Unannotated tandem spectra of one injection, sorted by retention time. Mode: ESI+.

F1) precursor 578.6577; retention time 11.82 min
(578.660, 100%) (300.324, 25%) (352.392, 11%) (576.645, 8%) (324.361, 7%) (267.271, 7%)
(296.325, 7%) (270.313, 6%) (268.295, 5%) (356.387, 3%)

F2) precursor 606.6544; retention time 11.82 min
(606.652, 100%) (296.326, 13%) (328.354, 10%) (323.327, 10%) (352.396, 10%) (267.272, 8%)
(520.579, 6%) (604.663, 6%) (604.635, 6%) (353.399, 5%)

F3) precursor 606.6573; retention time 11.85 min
(606.653, 100%) (267.265, 8%) (352.397, 8%) (282.317, 7%) (324.339, 7%) (356.387, 7%)
(296.327, 5%) (604.657, 5%) (323.321, 5%) (300.323, 4%)

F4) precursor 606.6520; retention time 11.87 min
(606.654, 100%) (296.327, 14%) (282.322, 11%) (328.360, 9%) (352.393, 8%) (340.394, 8%)
(267.266, 7%) (590.653, 6%) (97.102, 5%) (284.327, 4%)

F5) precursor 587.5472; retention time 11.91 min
(587.548, 100%) (340.394, 13%) (176.062, 8%) (217.077, 8%) (250.126, 7%) (107.972, 7%)
(295.122, 7%) (235.009, 7%) (301.044, 7%) (227.952, 6%)

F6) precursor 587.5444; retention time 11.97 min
(587.549, 100%) (501.388, 7%) (584.627, 6%) (104.011, 6%) (230.002, 5%) (403.136, 5%)
(210.108, 5%) (340.396, 5%) (170.155, 5%)

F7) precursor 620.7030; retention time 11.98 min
(620.703, 100%) (300.323, 13%) (540.006, 13%) (477.992, 5%) (455.992, 5%) (618.688, 4%)
(541.007, 3%) (558.013, 3%) (289.947, 2%) (394.959, 2%)

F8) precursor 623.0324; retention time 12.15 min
(623.032, 100%) (540.006, 97%) (620.705, 74%) (477.990, 34%) (475.993, 28%) (558.018, 25%)
(413.976, 22%) (455.989, 16%) (393.971, 14%) (415.973, 14%)

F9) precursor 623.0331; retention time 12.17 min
(540.005, 100%) (623.030, 83%) (477.987, 33%) (620.706, 33%) (558.016, 32%) (393.970, 26%)
(475.993, 20%) (455.987, 17%) (541.013, 14%) (413.975, 12%)

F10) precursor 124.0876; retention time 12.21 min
(124.087, 100%) (107.069, 11%) (122.094, 7%)

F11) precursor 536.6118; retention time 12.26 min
(536.612, 100%) (284.330, 5%) (534.593, 1%) (285.338, 1%) (226.946, 1%) (216.928, 1%)
(282.308, 1%) (206.893, 1%)

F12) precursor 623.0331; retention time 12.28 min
(623.033, 100%) (540.004, 96%) (477.989, 38%) (558.015, 33%) (393.967, 25%) (455.984, 19%)
(475.994, 17%) (413.971, 14%) (415.975, 12%) (289.944, 11%)

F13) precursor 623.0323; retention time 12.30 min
(540.005, 100%) (623.029, 96%) (477.988, 49%) (558.015, 31%) (393.971, 30%) (413.978, 21%)
(475.995, 21%) (455.991, 17%) (415.975, 15%) (331.950, 14%)

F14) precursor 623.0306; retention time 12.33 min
(540.005, 100%) (623.033, 94%) (477.987, 32%) (558.017, 30%) (393.973, 20%) (475.991, 19%)
(455.985, 19%) (413.972, 16%) (415.970, 14%) (541.006, 12%)

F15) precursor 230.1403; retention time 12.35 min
(230.139, 100%) (124.089, 61%) (107.061, 52%) (149.079, 23%) (148.086, 22%) (189.108, 17%)
(213.115, 7%) (190.095, 6%) (172.088, 6%) (132.957, 6%)

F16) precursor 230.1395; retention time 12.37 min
(230.139, 100%) (124.088, 35%) (107.061, 31%) (149.085, 31%) (148.086, 21%) (189.113, 14%)
(118.966, 9%) (172.086, 8%) (187.099, 6%) (120.961, 6%)

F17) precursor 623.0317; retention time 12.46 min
(540.007, 100%) (623.032, 98%) (477.990, 39%) (558.016, 35%) (393.970, 24%) (455.988, 21%)
(475.994, 20%) (331.954, 15%) (413.976, 14%) (415.972, 14%)

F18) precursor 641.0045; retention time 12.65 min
(602.025, 100%) (622.031, 28%) (250.938, 21%) (641.008, 19%) (603.026, 15%) (314.833, 13%)
(266.907, 13%) (265.948, 12%) (393.965, 12%) (540.029, 12%)

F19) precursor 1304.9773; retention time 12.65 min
(701.966, 100%) (703.965, 48%) (622.028, 42%) (1304.981, 34%) (702.965, 20%) (711.954, 15%)
(685.959, 12%) (704.971, 9%) (724.989, 8%) (705.967, 8%)

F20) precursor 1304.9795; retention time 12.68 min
(701.962, 100%) (703.969, 31%) (1304.987, 24%) (622.027, 20%) (702.973, 16%) (683.940, 16%)
(704.963, 11%) (711.956, 8%) (847.814, 8%) (941.057, 8%)

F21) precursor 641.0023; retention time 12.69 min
(602.023, 100%) (603.029, 14%) (622.040, 13%) (582.004, 8%) (540.013, 6%) (538.011, 4%)
(457.852, 4%) (475.093, 4%) (589.569, 4%) (433.774, 3%)

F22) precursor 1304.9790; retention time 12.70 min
(701.963, 100%) (703.963, 59%) (622.028, 35%) (1304.987, 26%) (683.949, 16%) (685.956, 15%)
(711.965, 14%) (702.965, 12%) (705.980, 10%) (684.966, 8%)

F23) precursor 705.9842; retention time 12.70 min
(644.012, 100%) (602.019, 32%) (705.985, 30%) (645.005, 27%) (622.031, 27%) (603.041, 14%)
(500.752, 11%) (540.001, 11%) (250.937, 10%) (685.972, 8%)

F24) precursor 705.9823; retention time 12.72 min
(644.011, 100%) (602.023, 29%) (705.982, 28%) (622.025, 16%) (582.002, 11%) (645.008, 9%)
(250.941, 8%) (514.721, 7%) (685.970, 7%) (494.688, 7%)

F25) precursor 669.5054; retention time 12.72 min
(622.028, 100%) (602.022, 15%) (623.030, 12%) (540.004, 7%) (250.938, 4%) (640.998, 3%)
(624.021, 3%)

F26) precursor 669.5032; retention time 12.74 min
(622.030, 100%) (602.021, 34%) (540.007, 23%) (623.030, 20%) (519.998, 17%) (640.996, 8%)
(641.500, 8%) (541.009, 6%) (558.017, 6%) (619.955, 6%)

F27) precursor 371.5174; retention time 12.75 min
(247.931, 100%) (331.960, 70%) (100.973, 64%) (269.938, 64%) (229.924, 62%) (311.954, 57%)
(329.959, 54%) (355.953, 50%) (271.933, 49%) (285.950, 46%)

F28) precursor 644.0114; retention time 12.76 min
(602.025, 100%) (644.013, 86%) (582.019, 18%) (622.019, 18%) (603.014, 15%) (639.975, 12%)
(415.968, 10%) (373.962, 9%) (562.017, 8%) (637.992, 8%)

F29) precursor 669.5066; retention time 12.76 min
(622.032, 100%) (602.021, 38%) (623.037, 19%) (540.016, 11%) (641.000, 9%) (602.067, 5%)
(641.547, 4%) (335.186, 3%) (512.346, 3%) (264.963, 3%)

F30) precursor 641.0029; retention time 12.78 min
(602.022, 100%) (603.026, 23%) (582.027, 7%) (622.037, 7%) (562.006, 6%) (534.776, 4%)
(518.015, 4%) (539.985, 3%) (540.028, 3%) (406.874, 3%)

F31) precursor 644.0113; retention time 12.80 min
(602.021, 100%) (644.016, 78%) (603.022, 17%) (539.996, 14%) (639.964, 14%) (582.009, 13%)
(617.963, 13%) (517.998, 13%) (622.034, 12%) (637.974, 11%)

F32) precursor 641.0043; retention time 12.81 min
(602.022, 100%) (603.030, 25%) (640.999, 15%) (582.013, 8%) (540.006, 8%) (518.001, 6%)
(601.942, 5%) (542.012, 5%) (538.012, 5%) (539.021, 5%)

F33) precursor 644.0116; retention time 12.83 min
(602.022, 100%) (644.009, 72%) (582.015, 27%) (603.037, 15%) (562.020, 13%) (518.012, 11%)
(622.031, 10%) (604.030, 9%) (637.974, 9%) (456.008, 8%)

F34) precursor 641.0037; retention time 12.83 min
(602.026, 100%) (641.005, 14%) (603.021, 12%) (540.009, 8%) (582.025, 5%) (637.972, 4%)

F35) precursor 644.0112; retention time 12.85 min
(602.025, 100%) (644.011, 61%) (540.012, 12%) (582.008, 11%) (603.034, 9%) (226.976, 7%)
(604.029, 7%) (269.950, 7%) (243.940, 7%) (270.000, 7%)

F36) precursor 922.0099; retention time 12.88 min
(922.009, 100%) (622.024, 22%) (297.244, 5%) (643.997, 5%) (611.692, 5%) (562.374, 5%)
(600.172, 5%) (298.136, 5%) (660.983, 4%) (770.011, 4%)

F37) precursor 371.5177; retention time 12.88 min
(269.936, 100%) (247.933, 88%) (313.946, 88%) (353.951, 70%) (246.919, 63%) (270.979, 61%)
(274.936, 61%) (271.930, 61%) (212.912, 56%) (289.939, 52%)

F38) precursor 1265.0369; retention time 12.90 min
(644.012, 100%) (622.024, 41%) (645.009, 16%) (623.032, 13%) (910.012, 8%) (878.809, 7%)
(633.893, 7%) (817.463, 7%) (823.801, 7%) (925.358, 7%)

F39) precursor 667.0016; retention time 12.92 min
(622.032, 100%) (602.029, 24%) (540.008, 14%) (623.036, 13%) (621.960, 9%) (582.009, 6%)
(640.977, 5%) (603.047, 5%) (456.002, 5%) (638.974, 4%)

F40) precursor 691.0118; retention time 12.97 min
(602.025, 100%) (540.008, 73%) (582.017, 29%) (519.997, 15%) (648.982, 11%) (603.021, 10%)
(622.027, 10%) (477.996, 9%) (638.979, 9%) (649.991, 8%)

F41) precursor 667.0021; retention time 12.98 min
(622.032, 100%) (602.018, 19%) (623.033, 16%) (540.016, 11%) (624.058, 6%) (641.004, 6%)
(621.959, 5%) (649.489, 4%) (603.029, 4%) (478.008, 3%)

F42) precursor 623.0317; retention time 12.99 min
(540.006, 100%) (623.032, 89%) (477.989, 38%) (558.016, 32%) (393.970, 23%) (475.993, 22%)
(455.987, 20%) (413.976, 16%) (415.972, 14%) (331.954, 12%)

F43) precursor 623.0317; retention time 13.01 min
(540.006, 100%) (623.032, 95%) (477.989, 44%) (558.017, 39%) (475.993, 26%) (393.970, 25%)
(455.988, 23%) (415.972, 16%) (413.977, 15%) (331.954, 12%)

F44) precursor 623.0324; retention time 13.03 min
(540.006, 100%) (623.031, 91%) (477.989, 40%) (558.016, 34%) (393.970, 23%) (475.993, 22%)
(455.986, 20%) (413.976, 15%) (415.971, 13%) (331.953, 12%)

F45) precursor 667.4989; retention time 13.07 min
(622.027, 100%) (602.024, 18%) (623.030, 16%) (540.007, 10%) (603.018, 8%) (562.010, 7%)
(582.032, 7%) (659.982, 6%) (558.010, 4%) (336.963, 4%)

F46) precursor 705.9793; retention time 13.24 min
(644.014, 100%) (602.023, 55%) (705.990, 54%) (645.013, 21%) (603.019, 14%) (583.016, 9%)
(163.017, 8%) (685.980, 6%) (601.972, 6%) (622.031, 6%)

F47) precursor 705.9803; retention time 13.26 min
(644.005, 100%) (602.019, 43%) (705.979, 42%) (582.008, 12%) (645.004, 10%) (685.976, 9%)
(622.033, 7%) (305.050, 5%) (685.919, 5%) (285.013, 5%)

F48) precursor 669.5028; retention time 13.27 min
(622.033, 100%) (602.019, 33%) (623.033, 22%) (540.001, 15%) (477.998, 9%) (641.496, 8%)
(582.031, 7%) (606.882, 7%) (581.992, 7%) (561.993, 6%)

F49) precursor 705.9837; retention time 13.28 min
(644.011, 100%) (705.990, 76%) (602.030, 44%) (645.003, 24%) (685.961, 15%) (665.962, 12%)
(601.953, 11%) (582.006, 10%) (622.032, 9%) (603.015, 9%)

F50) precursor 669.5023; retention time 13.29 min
(622.031, 100%) (602.027, 36%) (623.037, 17%) (649.003, 9%) (539.999, 9%) (617.985, 6%)
(641.018, 6%) (248.971, 5%) (628.985, 4%) (638.974, 4%)

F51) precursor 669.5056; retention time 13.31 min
(622.028, 100%) (602.028, 34%) (623.034, 18%) (540.012, 18%) (657.973, 7%) (435.970, 6%)
(558.025, 6%) (241.973, 4%) (585.959, 4%) (140.009, 4%)

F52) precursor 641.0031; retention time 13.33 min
(602.025, 100%) (603.024, 23%) (541.987, 7%) (540.011, 7%) (562.007, 6%) (462.992, 6%)
(617.961, 5%) (604.024, 5%) (538.000, 5%) (333.950, 4%)

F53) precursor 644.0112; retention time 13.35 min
(644.011, 100%) (602.023, 77%) (541.999, 15%) (540.011, 11%) (499.988, 9%) (595.960, 9%)
(604.031, 8%) (518.009, 7%) (538.008, 7%) (597.958, 6%)

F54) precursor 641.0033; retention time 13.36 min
(602.022, 100%) (603.027, 14%) (641.013, 11%) (582.012, 9%) (622.020, 5%) (323.867, 4%)
(540.011, 4%) (597.868, 4%) (539.019, 4%) (562.025, 4%)

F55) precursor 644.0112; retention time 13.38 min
(644.009, 100%) (602.019, 73%) (603.018, 17%) (641.006, 10%) (583.023, 9%) (562.029, 9%)
(639.974, 8%) (457.980, 7%) (518.007, 6%) (618.975, 6%)

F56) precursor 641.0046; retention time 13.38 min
(602.023, 100%) (641.005, 22%) (637.959, 9%) (582.020, 9%) (603.025, 9%) (518.000, 7%)
(604.008, 7%) (562.013, 6%) (601.946, 6%) (540.005, 5%)

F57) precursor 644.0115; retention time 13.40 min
(644.008, 100%) (602.025, 78%) (603.029, 13%) (582.016, 11%) (562.009, 11%) (637.984, 11%)
(518.003, 8%) (540.007, 8%) (353.964, 8%) (639.983, 7%)

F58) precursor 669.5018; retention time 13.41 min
(622.035, 100%) (623.036, 27%) (602.031, 26%) (540.005, 8%) (641.016, 7%) (541.005, 5%)
(641.535, 5%) (629.497, 4%) (639.456, 4%) (495.279, 4%)

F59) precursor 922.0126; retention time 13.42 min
(922.017, 100%) (622.033, 17%) (680.025, 7%) (151.017, 7%) (164.921, 6%) (623.031, 5%)
(205.007, 5%) (233.119, 5%) (161.095, 5%) (678.942, 5%)

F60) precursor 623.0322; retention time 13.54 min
(540.006, 100%) (623.032, 92%) (477.989, 41%) (558.016, 35%) (475.993, 24%) (393.970, 22%)
(455.987, 21%) (413.977, 17%) (415.973, 14%) (331.954, 14%)

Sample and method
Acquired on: maXis
Study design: Fungus gardens of the ant Trachymyrmex septentrionalis colonized with the fungal strain JKS1884 were deconstructed into many sub-samples and extracted for metabolomics. The design maps chemistry across fungus garden pieces, with ants, blanks and standards as controls.
Run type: standard
Method: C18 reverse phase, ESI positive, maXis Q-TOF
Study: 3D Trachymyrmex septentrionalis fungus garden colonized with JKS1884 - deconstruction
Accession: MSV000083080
